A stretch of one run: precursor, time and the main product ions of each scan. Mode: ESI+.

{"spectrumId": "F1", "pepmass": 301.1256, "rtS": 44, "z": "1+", "productMz": [301.126,70.065,86.096,102.091,84.110], "rel": [100,10,10,7,6]}

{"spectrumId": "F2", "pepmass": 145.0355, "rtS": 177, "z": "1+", "productMz": [122.019,121.966,97.008,84.960,104.008,105.070,117.070,103.955,130.078,78.997,62.930,145.036], "rel": [100,12,8,3,3,3,2,2,1,1,1,1]}

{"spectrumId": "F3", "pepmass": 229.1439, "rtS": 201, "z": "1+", "productMz": [70.065,86.096,162.915,69.935], "rel": [100,13,8,5]}

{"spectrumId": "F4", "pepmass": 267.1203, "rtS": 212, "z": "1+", "productMz": [267.119,204.176,84.081,222.184], "rel": [100,12,10,8]}

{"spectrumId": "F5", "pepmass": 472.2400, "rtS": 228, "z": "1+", "productMz": [180.102,347.162,303.171,86.097,152.157,181.105,264.822,51.066], "rel": [100,21,17,7,4,4,4,3]}

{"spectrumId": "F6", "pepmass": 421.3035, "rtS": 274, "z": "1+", "productMz": [421.304,315.167,148.073,94.063,290.242], "rel": [100,15,1,1,1]}

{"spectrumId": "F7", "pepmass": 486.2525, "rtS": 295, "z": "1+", "productMz": [463.236,445.230,80.948,464.243,420.006,165.048,391.980,81.942,121.153], "rel": [100,31,13,11,6,6,5,5,4]}

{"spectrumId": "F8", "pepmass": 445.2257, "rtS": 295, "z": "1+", "productMz": [445.228,95.086,399.289,234.760,180.978,56.976], "rel": [100,20,19,17,16,14]}

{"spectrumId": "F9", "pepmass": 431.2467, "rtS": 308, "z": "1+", "productMz": [413.232,395.226,414.241,419.465,77.023,96.021], "rel": [100,19,11,10,8,8]}

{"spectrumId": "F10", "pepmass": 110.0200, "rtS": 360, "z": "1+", "productMz": [87.004,96.009,77.999,72.937,67.055,86.006,90.948,88.004,81.070], "rel": [100,10,7,5,4,3,3,3,1]}

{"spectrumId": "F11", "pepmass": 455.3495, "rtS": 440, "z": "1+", "productMz": [455.353,165.091,148.813,410.830,125.097,58.084,53.898], "rel": [100,11,6,6,6,5,5]}

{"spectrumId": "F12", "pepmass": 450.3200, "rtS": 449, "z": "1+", "productMz": [450.319,360.323,292.729,349.725,50.018], "rel": [100,45,8,8,5]}

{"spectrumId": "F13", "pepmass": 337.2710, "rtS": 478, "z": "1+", "productMz": [337.270,64.978,80.948,161.178], "rel": [100,37,9,7]}

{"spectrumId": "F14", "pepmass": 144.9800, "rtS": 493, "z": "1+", "productMz": [121.966,62.929,103.956,144.982,122.970], "rel": [100,20,13,3,1]}

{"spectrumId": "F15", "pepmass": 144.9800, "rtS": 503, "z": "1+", "productMz": [121.966,62.929,103.956,144.982,122.970], "rel": [100,18,12,3,1]}

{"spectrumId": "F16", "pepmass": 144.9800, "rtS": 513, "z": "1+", "productMz": [121.966,62.929,103.955,144.982,122.970,80.939], "rel": [100,20,12,3,1,1]}

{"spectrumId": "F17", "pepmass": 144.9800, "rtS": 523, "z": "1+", "productMz": [121.966,62.929,103.956,144.982,122.970], "rel": [100,20,12,4,1]}

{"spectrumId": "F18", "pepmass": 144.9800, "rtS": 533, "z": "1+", "productMz": [121.966,62.929,103.956,144.982,122.970], "rel": [100,19,12,3,1]}

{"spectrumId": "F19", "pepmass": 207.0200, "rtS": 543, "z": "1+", "productMz": [115.964,133.975,80.948,184.001,113.964,165.991,116.972,131.974,114.966,156.991,149.059], "rel": [100,35,11,9,7,7,5,3,2,1,1]}

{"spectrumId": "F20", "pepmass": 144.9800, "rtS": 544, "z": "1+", "productMz": [121.966,62.929,103.956,144.982,122.971], "rel": [100,21,13,3,1]}

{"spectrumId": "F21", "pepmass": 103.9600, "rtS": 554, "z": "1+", "productMz": [62.929,58.066,83.890], "rel": [100,3,2]}

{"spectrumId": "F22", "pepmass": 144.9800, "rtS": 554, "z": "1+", "productMz": [121.966,62.929,103.956,144.982,122.970], "rel": [100,18,11,4,1]}

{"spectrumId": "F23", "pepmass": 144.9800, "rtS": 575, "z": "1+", "productMz": [121.966,62.929,103.956,144.983,120.965], "rel": [100,20,11,4,2]}

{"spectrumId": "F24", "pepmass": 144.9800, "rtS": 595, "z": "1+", "productMz": [121.966,62.929,103.956,144.982,120.965], "rel": [100,19,15,4,3]}

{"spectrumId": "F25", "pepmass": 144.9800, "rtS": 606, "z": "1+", "productMz": [121.966,62.929,103.956,144.982,120.965], "rel": [100,20,12,4,3]}

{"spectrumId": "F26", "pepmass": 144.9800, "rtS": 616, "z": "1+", "productMz": [121.966,62.930,103.956,144.982,122.970], "rel": [100,20,12,4,1]}

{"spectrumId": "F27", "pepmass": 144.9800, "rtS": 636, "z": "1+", "productMz": [121.966,62.929,103.956,144.982,122.970], "rel": [100,18,11,4,1]}

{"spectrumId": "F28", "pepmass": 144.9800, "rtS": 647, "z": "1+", "productMz": [121.966,62.929,103.956,144.982,122.970,80.940], "rel": [100,19,13,3,1,1]}

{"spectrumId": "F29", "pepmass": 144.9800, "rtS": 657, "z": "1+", "productMz": [121.966,62.929,103.956,144.982,122.970], "rel": [100,20,13,4,2]}

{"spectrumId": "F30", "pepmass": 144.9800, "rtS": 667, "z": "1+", "productMz": [121.966,62.929,103.955,144.982,122.970], "rel": [100,20,13,3,1]}

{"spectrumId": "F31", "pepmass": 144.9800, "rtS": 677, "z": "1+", "productMz": [121.966,62.929,103.956,144.982,122.970,80.939], "rel": [100,20,13,4,1,1]}

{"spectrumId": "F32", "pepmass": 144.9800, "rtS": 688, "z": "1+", "productMz": [121.966,62.929,103.956,144.982,122.970], "rel": [100,20,13,3,1]}

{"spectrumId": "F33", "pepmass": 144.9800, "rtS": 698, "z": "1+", "productMz": [121.966,62.929,103.956,144.982,122.970], "rel": [100,20,12,3,1]}

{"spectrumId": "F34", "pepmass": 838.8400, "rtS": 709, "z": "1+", "productMz": [226.952,158.964,90.977,362.926,430.914,761.006,576.702,201.772,633.298,113.861], "rel": [100,65,38,18,8,2,2,2,2,2]}

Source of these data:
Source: Rattus norvegicus
MS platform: Q Exactive
Preparation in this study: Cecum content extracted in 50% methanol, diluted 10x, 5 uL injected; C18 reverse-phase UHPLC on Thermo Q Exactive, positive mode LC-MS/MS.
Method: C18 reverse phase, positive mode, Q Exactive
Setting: site NY
Material: cecum
Extract: 50% MeOH
Dataset: CMI - SEED - Cecum Metabolomics
